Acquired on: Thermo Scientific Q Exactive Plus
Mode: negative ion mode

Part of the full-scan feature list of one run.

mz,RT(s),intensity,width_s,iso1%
116.929,426,3.2e5,138,-
197.093,426,1.1e5,3,-
383.183,426,1.0e5,4,22
285.135,426,9.7e4,4,-
355.984,426,8.4e4,5,15
283.155,427,2.0e5,4,16
411.187,427,1.2e5,3,16
311.141,428,7.7e4,4,20
206.082,428,3.7e5,4,12
145.087,428,8.4e4,4,-
573.277,428,7.4e4,6,31
323.161,429,4.1e5,5,18
695.371,429,9.7e4,9,29
359.114,429,1.7e5,3,21
203.129,430,1.8e5,3,13
571.186,430,1.1e5,3,30
174.056,430,7.5e4,4,-
268.040,431,1.0e5,3,-
146.966,432,5.9e5,2,-
361.130,432,1.6e5,2,18
303.135,432,7.4e4,4,15
214.880,433,2.5e5,61,-
185.082,433,1.9e5,3,10
635.350,433,7.0e5,3,30
652.340,433,2.4e5,3,29
187.861,433,2.1e5,25,-
189.858,433,1.3e5,25,-
275.150,433,1.3e5,4,15
255.088,433,9.3e4,3,-
649.329,434,4.9e5,3,28
253.072,434,4.9e5,3,13
164.036,434,1.1e5,4,-
666.319,434,9.0e4,7,31
383.183,434,8.8e4,4,17
231.124,435,9.4e4,3,-
218.086,435,2.9e5,3,10
186.114,436,4.3e5,4,10
273.135,437,2.7e5,3,12
178.027,437,1.4e5,3,7
134.037,437,9.5e4,4,-
338.981,437,7.3e4,4,13
236.093,438,2.2e5,3,13
285.171,438,1.3e5,4,15
209.046,438,8.0e4,5,-
255.124,438,1.1e5,3,-
327.088,439,3.6e5,4,22
297.077,439,2.0e5,4,18
309.077,439,1.1e5,4,25
390.083,439,1.0e5,4,29
305.151,439,4.1e5,3,19
171.066,439,1.9e5,4,9
164.072,439,1.0e5,8,-
361.223,440,4.4e5,13,23
299.150,440,2.8e5,4,14
631.276,440,2.2e5,2,39
386.144,440,1.8e5,3,15
323.148,440,1.7e5,3,15
739.397,440,1.0e5,7,31
401.091,440,9.4e4,3,-
369.153,440,7.9e4,4,-
414.120,440,2.5e5,3,23
365.080,440,1.3e5,4,17
218.082,440,1.3e5,3,-
397.091,440,9.8e4,4,23
299.114,440,9.8e4,4,-
217.108,442,2.5e5,4,11
297.135,442,1.2e5,4,17
615.282,442,7.7e4,4,31
617.303,442,7.5e4,10,28
287.187,443,8.5e4,4,13
186.114,444,4.8e5,3,9
331.140,444,3.0e5,3,18
316.167,444,7.8e4,3,17
696.366,445,2.8e5,3,30
197.808,445,1.2e5,11,-
195.811,445,9.0e4,6,-
275.187,446,7.8e4,4,16
693.355,447,5.0e5,4,34
710.346,447,7.7e4,6,37
287.150,448,1.5e5,4,18
540.199,448,8.7e4,3,26
289.166,448,1.0e5,7,14
146.966,448,5.7e5,4,-
303.099,448,1.0e5,3,16
204.067,449,7.5e5,4,11
419.146,451,8.4e4,3,25
271.155,451,1.5e5,5,15
405.119,452,1.2e5,3,24
263.150,452,8.4e4,7,12
267.051,453,1.7e5,3,14
305.151,454,4.4e5,4,18
495.260,454,9.5e4,4,31
287.187,454,8.3e4,5,12
146.966,454,5.6e5,6,-
209.082,454,4.3e5,4,12
307.167,454,3.3e5,4,15
215.033,455,7.2e5,4,11
387.109,455,4.6e5,3,23
149.061,455,2.6e5,4,10
386.157,455,1.8e5,4,18
261.161,455,1.7e5,4,-
517.219,455,1.7e5,3,-
292.976,455,1.6e5,4,13
369.167,455,1.6e5,4,22
409.091,455,1.5e5,3,-
278.028,455,1.2e5,4,-
286.166,455,9.1e4,4,-
136.077,455,8.3e4,4,-
279.172,455,7.8e4,4,-
740.393,457,2.8e5,4,33
173.082,457,1.5e5,4,-
447.206,457,1.3e5,3,29
275.187,457,1.2e5,15,17
255.124,457,8.6e4,6,17
505.317,457,7.8e4,3,28
415.202,457,5.1e5,4,18
478.198,457,1.5e5,3,18
153.092,457,9.5e4,8,-
613.269,457,8.3e4,8,34
186.114,458,6.2e5,4,10
737.382,458,4.5e5,7,33
319.167,458,2.4e5,5,19
209.046,458,1.9e5,3,10
337.177,458,1.5e5,10,24
275.177,458,9.0e4,10,20
241.145,459,1.2e5,4,13
546.189,460,2.6e5,3,34
383.183,460,2.3e5,11,20
353.172,461,8.6e4,8,19
261.161,461,1.5e5,3,19
369.167,461,1.5e5,3,-
386.157,461,1.4e5,3,14
297.098,462,5.4e5,3,13
146.966,463,5.5e5,5,-
375.109,464,6.0e5,3,21
259.119,464,7.7e4,3,-
345.135,464,7.3e4,3,16
691.376,464,8.2e5,3,34
229.108,464,2.4e5,3,12
335.162,464,2.4e5,8,18
283.155,464,1.1e5,4,14
245.140,465,2.8e5,3,13
493.151,466,1.0e5,9,-
378.156,466,7.6e4,3,21
241.899,467,1.4e5,92,-
85.272,467,7.5e4,3,-
784.442,468,2.5e5,3,30
327.088,468,2.1e5,3,19
116.929,468,3.0e5,12,-
781.431,469,4.1e5,6,35
144.046,469,3.6e5,2,-
518.276,470,2.7e5,3,32
282.110,470,1.4e5,4,10
519.333,471,1.8e5,3,38
146.966,471,6.1e5,9,-
343.140,471,2.4e5,5,17
207.919,471,7.4e4,142,-
347.150,472,2.1e5,3,21
301.145,472,7.4e4,3,-
367.213,473,4.0e5,4,22
247.155,474,1.3e5,4,16
289.166,475,3.9e5,3,14
533.313,475,2.7e5,4,28
271.192,475,1.9e5,4,14
209.046,475,1.7e5,3,12
579.318,475,1.1e5,3,32
735.402,475,6.0e5,4,38
231.124,475,5.6e5,4,11
387.109,476,2.1e5,3,22
243.124,476,9.8e4,5,13
515.299,476,8.0e4,5,35
241.108,477,3.3e5,4,11
146.966,477,5.5e5,7,-
828.469,477,2.2e5,3,42
279.091,477,1.1e5,3,-
245.140,477,1.0e5,6,14
90.164,477,8.3e4,3,-
197.808,478,1.5e5,5,-
195.811,478,1.2e5,5,-
825.458,479,4.0e5,6,38
385.144,479,1.1e5,3,17
359.208,479,9.3e4,27,-
287.150,480,1.7e5,8,17
378.120,481,1.5e5,3,20
383.183,481,8.5e4,6,26
535.328,481,7.7e4,3,29
269.103,481,1.7e5,3,13
361.224,481,1.2e5,31,22
307.167,481,5.1e5,9,16
273.171,482,8.3e4,6,16
237.062,483,8.2e5,3,4
331.176,483,2.3e5,3,16
237.125,483,1.4e5,4,13
300.058,483,1.0e5,3,-
361.927,483,8.4e4,4,-
197.082,483,7.8e5,3,11
345.156,483,3.0e5,3,17
153.092,483,9.7e4,4,-
341.124,484,5.0e5,3,16
167.071,484,3.9e5,4,10
275.187,484,9.5e4,4,18
387.130,484,1.3e5,4,18
386.164,484,8.4e4,4,29
449.145,484,8.4e4,3,23
385.169,484,8.2e4,5,-
779.451,485,5.0e5,3,40
514.220,485,1.6e5,9,36
495.260,485,1.2e5,4,29
581.333,485,1.0e5,6,32
299.150,485,8.3e4,4,-
493.151,486,1.6e5,9,29
401.109,486,8.4e4,3,16
146.966,486,6.1e5,7,-
872.522,486,2.0e5,3,40
241.073,486,9.9e4,4,19
445.190,486,8.0e4,3,-
95.056,486,7.8e4,3,-
519.333,487,7.9e4,4,35
354.240,487,2.7e5,3,17
599.290,487,2.3e5,3,33
308.154,488,1.3e5,7,17
869.511,489,3.0e5,6,44
613.269,491,1.7e5,4,33
373.093,491,1.4e5,3,21
424.192,491,3.4e5,3,21
505.318,492,1.2e5,3,35
414.120,493,7.3e5,3,24
299.093,493,6.4e5,3,18
397.091,493,3.8e5,3,18
659.214,493,3.8e5,3,39
383.183,493,3.6e5,7,18
311.093,493,2.9e5,3,17
365.080,493,2.9e5,3,23
163.040,493,2.5e5,4,13
135.045,493,2.2e5,4,8
147.045,493,5.0e5,3,9
375.109,493,4.6e5,3,20
209.080,493,2.0e5,4,10
429.028,493,9.3e4,3,23
125.097,493,9.2e4,4,-
823.479,494,5.9e5,3,42
220.098,495,2.6e5,4,15
365.208,495,8.7e4,3,-
916.550,495,2.0e5,4,42
99.948,495,8.3e4,3,-
173.082,496,4.2e5,4,9
335.162,496,1.6e5,4,21
303.135,496,8.1e4,5,-
243.124,496,2.9e5,3,14
496.209,496,1.1e5,9,-
307.167,497,3.4e5,5,17
461.185,497,2.1e5,3,22
495.260,497,1.7e5,3,30
255.124,497,1.0e5,4,15
583.295,497,1.0e5,3,34
338.181,497,1.0e5,3,-
913.540,498,2.8e5,7,45
146.966,498,6.3e5,12,-
273.171,498,2.8e5,5,15
529.339,498,1.7e5,4,30
231.160,498,1.0e5,3,-
216.877,498,8.2e4,122,-
331.119,499,2.1e5,3,18
325.141,499,9.1e4,3,19
351.218,499,9.4e4,4,26
269.140,499,8.3e4,5,20
375.109,500,2.7e5,4,21
355.104,500,1.9e5,5,20
385.151,502,4.3e5,3,19
295.155,502,2.6e5,3,16
609.330,502,2.1e5,4,39
283.119,502,1.3e5,3,15
406.078,503,5.8e5,4,19
867.531,503,4.0e5,4,40
177.019,503,2.5e5,4,10
179.035,503,2.3e5,4,10
133.030,503,1.8e5,3,-
428.099,503,1.5e5,4,21
345.098,503,1.4e5,4,18
313.072,503,1.0e5,3,19
411.070,503,7.5e4,4,26
431.156,504,2.8e5,4,18
389.088,504,1.5e5,3,24
299.093,504,1.5e5,4,19
960.561,504,1.4e5,4,44
104.840,504,8.2e4,4,-
146.966,504,6.4e5,4,-
345.156,504,2.0e5,5,14
505.317,504,8.8e4,4,26
579.318,505,1.7e5,3,34
493.151,505,1.3e5,4,33
343.213,505,4.6e5,6,19
957.550,506,2.6e5,7,44
597.274,506,2.1e5,3,30
583.295,506,1.0e5,3,37
477.236,506,9.7e4,7,27
261.161,507,2.0e5,3,17
305.151,507,1.8e5,3,18
173.118,507,1.0e5,4,9
445.135,507,9.0e4,4,18
137.024,507,8.8e4,6,-
459.225,507,8.3e4,10,27
367.212,508,1.2e5,5,23
312.146,508,1.9e5,10,15
259.182,508,1.2e5,12,20
303.172,509,1.3e5,12,-
367.188,509,6.8e5,12,19
273.171,509,3.6e5,8,15
321.182,510,7.9e5,12,18
384.178,510,1.1e5,12,-
558.330,510,1.4e5,3,28
911.560,511,3.3e5,3,47
1004.589,511,1.3e5,4,43
392.099,512,6.3e5,4,21
414.120,512,1.9e5,4,23
299.093,512,1.9e5,3,17
147.045,512,1.9e5,4,10
163.040,512,1.2e5,4,9
375.109,512,1.2e5,4,20
397.091,512,1.2e5,4,22
311.093,512,1.1e5,4,18
505.318,512,8.7e4,3,31
635.309,513,4.6e5,3,38
1001.578,514,2.3e5,6,50
331.177,514,7.6e4,4,17
255.088,515,1.8e5,4,13
429.177,516,4.0e5,3,23
498.225,516,3.1e5,3,27
261.161,516,2.3e5,3,16
399.130,516,1.6e5,4,19
331.119,516,8.9e4,5,20
146.966,517,6.1e5,7,-
461.241,517,8.1e4,4,27
533.312,518,2.2e5,3,31
332.141,518,9.9e4,3,-
377.082,518,8.0e4,4,19
343.119,518,7.5e4,3,23
305.151,518,4.2e5,4,17
214.880,518,2.4e5,122,-
357.156,518,1.8e5,3,20
475.182,519,4.4e5,3,24
955.571,519,2.6e5,3,47
1048.617,519,1.1e5,4,51
197.808,519,1.1e5,6,-
195.811,519,1.0e5,6,-
466.293,519,7.4e4,4,26
477.250,519,4.4e5,3,29
289.166,520,2.4e5,3,15
197.082,521,1.2e5,3,13
519.333,521,2.4e5,3,29
200.129,522,3.5e5,4,10
1045.606,522,2.1e5,6,51
459.170,522,9.5e4,4,22
343.083,522,5.8e5,3,20
406.078,522,1.1e5,3,20
299.093,522,8.7e4,3,23
413.201,522,8.6e4,3,24
146.966,523,6.5e5,8,-
489.162,523,9.4e4,4,28
397.223,523,7.3e4,3,25
579.318,524,1.2e5,5,33
305.151,525,4.6e5,3,16
380.147,526,8.9e4,3,-
345.228,526,1.6e5,14,23
508.242,526,1.1e5,3,54
1092.625,526,9.6e4,3,50
999.599,526,2.2e5,3,55
466.293,527,1.3e5,4,29
345.135,527,1.1e5,3,17
257.140,527,1.8e5,3,14
245.140,528,2.2e5,4,14
459.170,528,9.6e4,3,21
1089.613,529,1.8e5,7,51
401.201,529,9.5e4,3,23
473.203,530,3.7e5,3,26
349.177,530,2.0e5,3,19
257.130,531,2.1e5,4,15
468.250,531,1.7e5,4,29
443.156,531,1.4e5,4,23
199.098,531,7.3e5,5,11
155.108,531,7.5e4,6,-
273.171,531,7.4e4,4,-
146.966,532,7.0e5,9,-
385.169,532,1.6e5,4,21
475.307,532,8.8e4,3,29
418.235,532,7.6e4,3,22
519.209,533,5.7e5,4,26
482.287,533,2.7e5,7,26
1136.651,533,8.2e4,4,46
1043.627,534,1.8e5,4,54
200.129,534,5.3e5,6,10
533.312,534,2.5e5,6,33
579.318,534,1.0e5,4,37
359.171,535,5.9e5,6,19
597.274,535,2.5e5,3,35
443.175,535,9.6e4,6,24
453.251,535,1.4e5,3,27
516.247,535,8.0e4,3,28
583.295,536,8.9e4,3,36
533.187,536,8.6e4,4,26
